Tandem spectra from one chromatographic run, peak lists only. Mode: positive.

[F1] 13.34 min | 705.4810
-----
85.108 465
101.102 1000
117.088 488
117.096 535
137.109 674
160.137 465
165.164 604
171.101 465
173.116 511
233.172 465
251.174 535
357.083 814
448.336 651
496.281 511
507.363 465
533.382 465
560.299 488
591.521 814
614.070 604
623.979 698
644.408 465
651.394 535
659.263 581
659.470 976
660.629 604
663.442 581
666.438 511
678.403 488
-----

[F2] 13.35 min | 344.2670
-----
79.059 917
100.079 750
111.023 834
117.069 792
175.072 750
176.151 792
204.093 750
230.187 1000
234.131 834
245.179 792
261.155 959
272.200 834
273.165 750
273.217 792
285.143 750
303.079 792
326.305 750
329.279 917
330.270 792
337.955 792
342.751 834
-----

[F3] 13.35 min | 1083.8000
-----
280.180 311
331.213 473
389.765 284
595.646 1000
663.080 662
679.081 257
828.567 405
849.979 270
853.093 365
861.055 284
926.823 540
978.658 365
1003.662 243
1023.767 324
1043.001 797
1049.632 270
1065.339 243
1081.701 432
-----

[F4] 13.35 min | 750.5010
-----
95.086 24
153.052 30
212.146 27
264.231 24
323.252 24
332.257 27
333.182 27
355.250 24
449.326 26
457.235 24
513.308 26
524.399 26
543.469 27
578.879 28
597.327 39
618.496 28
631.512 62
653.418 27
673.540 39
677.427 27
687.457 28
721.572 27
732.492 60
750.511 1000
-----

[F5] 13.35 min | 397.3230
-----
62.997 309
71.087 402
83.087 449
95.092 346
97.105 1000
105.036 337
109.105 397
109.110 701
116.068 215
127.060 280
135.083 495
137.133 252
141.062 206
149.136 224
165.170 411
193.083 243
215.136 252
219.211 234
231.182 785
239.182 224
249.284 365
265.033 234
281.050 262
296.073 262
313.101 215
354.142 327
356.152 262
379.341 224
-----

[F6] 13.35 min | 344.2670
-----
83.034 437
121.101 363
135.119 388
137.130 262
146.064 238
147.114 225
149.131 238
151.152 238
185.067 250
191.998 262
204.074 225
221.113 250
246.837 262
273.203 775
273.231 300
274.161 675
287.052 275
287.166 250
288.089 250
289.284 388
326.243 1000
329.217 337
329.267 500
-----

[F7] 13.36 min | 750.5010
-----
85.002 33
117.096 35
153.119 36
175.132 57
191.123 40
224.150 36
247.151 33
311.251 35
343.224 33
351.153 33
379.298 33
393.155 42
394.309 33
436.225 35
471.183 38
473.250 62
521.226 33
561.283 44
591.234 53
631.503 33
667.989 36
690.398 33
709.357 55
732.802 98
750.509 1000
-----

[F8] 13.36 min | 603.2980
-----
107.089 333
136.054 319
153.091 250
194.079 347
234.238 347
250.176 250
270.137 333
332.197 292
365.078 264
381.735 250
389.293 250
391.006 278
427.363 278
486.475 250
498.256 333
504.315 347
519.260 375
523.450 375
529.195 333
541.430 278
557.202 278
557.496 1000
563.351 292
567.462 292
572.444 250
575.275 292
576.103 319
585.539 250
-----

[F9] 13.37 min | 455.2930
-----
81.067 477
84.089 500
95.084 454
113.099 454
135.077 409
149.129 409
173.074 500
219.211 568
286.271 432
291.272 454
297.176 477
299.164 1000
322.162 454
328.260 545
364.262 500
365.325 682
383.278 432
394.697 591
396.180 613
405.359 477
415.347 568
415.362 613
438.405 682
446.471 523
-----

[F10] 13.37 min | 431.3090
-----
115.062 270
137.137 315
147.119 281
161.044 247
164.062 258
175.054 281
175.062 641
177.065 270
189.071 1000
190.038 315
203.089 270
203.102 618
205.116 270
217.196 236
218.058 247
219.125 337
227.168 348
230.116 899
231.209 303
233.139 539
277.212 348
297.258 494
329.239 281
371.276 607
379.340 270
381.341 820
381.360 579
390.369 258
-----

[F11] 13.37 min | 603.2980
-----
199.046 339
210.133 411
215.138 321
249.114 446
253.229 321
285.238 589
292.220 429
315.120 482
369.314 1000
404.068 321
442.087 643
461.366 393
468.416 375
505.367 321
505.407 339
507.181 375
524.461 339
559.421 375
560.533 321
574.022 357
575.869 321
585.480 982
586.536 357
587.418 446
-----

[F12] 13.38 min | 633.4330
-----
117.088 371
149.126 371
234.151 797
234.183 371
236.228 352
279.233 797
281.247 352
305.324 408
364.241 611
395.170 408
402.280 518
433.284 518
460.401 408
464.348 389
485.358 463
493.294 408
503.216 1000
505.814 389
508.965 537
530.452 352
552.415 556
597.562 537
604.393 574
-----

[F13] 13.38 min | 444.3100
-----
100.082 327
121.095 455
151.064 637
161.135 510
163.150 364
164.086 1000
173.093 364
175.058 782
177.159 327
177.170 455
201.167 382
203.095 364
206.046 364
215.193 691
242.114 473
249.117 436
285.081 364
285.178 637
288.196 618
314.198 436
344.227 382
347.040 327
376.106 327
392.151 455
403.305 473
403.340 600
404.393 418
410.048 327
-----

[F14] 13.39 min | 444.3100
-----
109.095 333
135.077 333
163.019 389
175.149 426
177.161 333
194.180 333
201.170 370
229.107 389
260.204 352
267.106 333
270.253 389
276.112 389
315.156 370
341.011 370
341.141 352
345.199 426
347.144 333
353.232 333
371.285 426
381.331 1000
398.381 407
404.372 482
427.270 370
428.354 426
-----

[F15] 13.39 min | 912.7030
-----
97.069 23
101.061 22
157.119 19
187.116 20
227.192 35
227.208 85
293.188 20
337.236 27
365.771 19
426.391 21
439.295 29
454.119 24
522.616 20
546.208 23
582.297 32
583.933 42
626.499 44
636.330 20
643.447 32
646.505 57
729.011 23
813.666 26
867.655 19
871.153 18
876.938 34
884.909 18
894.576 21
912.699 1000
-----

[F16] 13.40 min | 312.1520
-----
85.067 853
91.054 1000
123.042 735
123.081 529
145.106 677
152.073 706
157.083 647
186.098 588
195.110 529
211.061 588
235.023 677
241.201 559
269.134 588
-----

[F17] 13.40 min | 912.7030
-----
115.076 19
227.201 126
265.170 18
337.218 19
359.285 20
360.273 20
412.295 19
423.320 18
425.106 49
437.211 18
552.208 20
572.312 27
600.274 25
641.822 19
690.488 22
724.920 25
728.490 25
765.230 24
771.668 24
830.949 20
832.579 19
845.140 21
860.675 18
867.639 20
876.583 20
877.785 20
879.721 21
912.697 1000
-----

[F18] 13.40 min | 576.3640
-----
83.090 364
105.001 327
117.961 527
137.137 418
138.057 345
200.164 491
202.097 345
238.223 1000
266.245 345
278.267 600
279.199 491
285.228 327
289.253 327
306.101 327
326.310 327
399.362 364
401.001 800
405.105 364
437.228 436
445.198 382
485.370 454
489.070 491
498.149 400
515.442 345
535.409 327
558.489 654
559.332 327
571.243 946
-----

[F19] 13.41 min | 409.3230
-----
69.071 248
93.077 238
95.083 352
109.101 790
110.104 362
111.115 238
123.119 372
137.132 238
149.133 372
149.142 448
151.151 229
163.143 391
179.179 457
215.091 514
218.202 267
223.250 267
227.188 238
229.184 267
250.269 286
261.255 238
261.265 238
265.112 248
275.272 343
319.346 1000
325.230 305
328.264 391
351.318 238
391.304 238
-----

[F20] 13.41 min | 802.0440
-----
125.130 21
207.066 17
247.154 19
260.165 16
266.109 41
270.708 18
327.258 20
337.032 19
344.296 19
356.244 38
365.193 16
437.250 20
479.202 17
503.352 17
519.319 17
529.295 34
537.368 17
591.369 16
632.848 17
681.522 23
699.471 30
716.093 16
730.416 26
753.484 17
802.043 1000
-----

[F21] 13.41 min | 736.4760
-----
100.114 344
117.090 1000
175.136 492
176.134 361
211.168 328
215.162 508
271.164 459
271.191 410
291.212 393
291.230 361
318.284 344
325.306 410
325.317 443
409.272 361
453.286 393
483.340 361
524.983 328
538.516 328
638.412 361
647.411 689
659.227 393
659.379 410
671.561 803
672.476 344
692.446 328
695.239 344
695.503 361
719.356 426
-----

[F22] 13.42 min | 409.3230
-----
79.060 256
97.098 547
99.028 244
109.096 547
109.105 395
110.105 489
111.119 1000
119.056 477
121.107 326
123.120 547
124.120 349
127.147 279
135.116 268
147.121 419
163.153 245
175.120 244
197.132 244
201.136 314
205.203 268
207.214 256
234.057 268
239.181 268
247.239 593
275.284 489
279.111 256
328.279 605
359.368 500
409.317 469
-----

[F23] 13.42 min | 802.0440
-----
59.047 23
175.142 21
207.062 27
235.151 36
235.161 20
293.209 20
313.248 21
367.241 20
367.337 21
385.326 20
388.236 32
389.279 42
412.766 21
483.405 36
487.284 28
532.370 31
560.421 21
582.892 24
587.264 27
592.902 71
631.514 25
640.528 21
705.823 29
709.394 21
718.366 24
772.459 21
794.936 29
802.045 1000
-----

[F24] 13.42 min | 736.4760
-----
57.020 24
73.065 23
107.967 24
155.074 25
157.123 29
157.128 82
160.145 28
204.147 30
212.143 31
233.174 58
233.184 48
291.235 40
387.265 31
392.305 23
416.496 41
494.414 28
533.349 24
538.510 23
553.380 35
607.495 26
636.474 44
651.306 28
651.443 40
652.960 26
701.647 25
736.482 1000
-----

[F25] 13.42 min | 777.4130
-----
117.087 17
117.097 64
175.143 56
176.069 14
179.113 42
208.067 16
215.141 18
237.133 20
265.107 30
268.214 21
305.099 17
309.195 23
309.289 16
407.412 27
408.333 22
433.283 16
453.124 92
454.129 28
468.313 23
473.320 16
523.481 28
601.474 20
609.357 15
617.450 23
645.429 17
662.432 23
696.590 15
777.413 1000
-----

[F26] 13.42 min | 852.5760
-----
183.207 12
241.131 12
273.185 15
281.056 17
289.246 12
372.099 17
421.356 16
443.345 11
445.119 19
477.277 12
543.872 12
549.522 13
579.276 15
594.474 12
623.422 12
639.289 13
645.651 14
666.620 13
676.589 13
753.713 16
755.502 17
773.993 12
789.556 12
795.494 13
803.616 17
808.608 12
837.575 21
852.576 1000
-----

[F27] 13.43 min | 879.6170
-----
161.100 300
186.120 233
207.105 333
243.165 233
252.162 267
281.180 311
289.209 244
477.443 333
513.888 244
543.355 222
561.360 244
566.440 233
595.392 289
617.221 511
620.417 400
621.392 589
622.415 267
644.098 244
670.729 400
675.390 255
692.555 233
735.367 278
747.623 278
769.597 233
817.533 267
830.581 311
871.116 389
879.622 1000
-----

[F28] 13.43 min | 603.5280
-----
89.059 317
138.065 286
151.146 286
189.122 349
192.025 302
247.744 317
264.106 302
275.234 286
313.211 1000
327.302 317
348.158 698
392.253 635
426.941 317
441.516 524
510.371 635
516.467 317
522.265 302
522.327 794
531.834 572
562.418 730
563.362 381
577.420 302
586.440 698
586.463 397
586.517 524
-----

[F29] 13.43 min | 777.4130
-----
59.046 16
85.039 31
103.076 14
157.101 12
175.132 39
179.112 12
259.162 12
267.229 12
325.188 12
339.202 25
361.227 12
389.261 43
389.304 14
389.766 12
399.207 12
453.115 58
520.781 25
536.442 14
540.430 12
544.132 13
545.501 15
575.482 27
607.556 16
723.491 16
737.515 14
754.452 26
771.464 12
777.423 1000
-----

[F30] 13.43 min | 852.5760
-----
117.097 21
175.121 13
201.161 15
369.357 11
446.242 11
476.261 11
530.141 13
542.375 18
548.339 13
572.418 11
578.513 13
629.945 15
633.088 11
683.134 33
719.718 15
732.509 15
753.425 19
811.951 12
830.524 17
833.547 12
849.813 11
852.581 1000
-----

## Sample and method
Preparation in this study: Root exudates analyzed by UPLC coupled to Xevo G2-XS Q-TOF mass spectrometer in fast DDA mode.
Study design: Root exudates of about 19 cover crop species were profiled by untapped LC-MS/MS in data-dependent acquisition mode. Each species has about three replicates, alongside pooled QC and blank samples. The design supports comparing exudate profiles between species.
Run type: pooled QC
Dataset: CoverCrop RootExudates LCMS/MS DDA
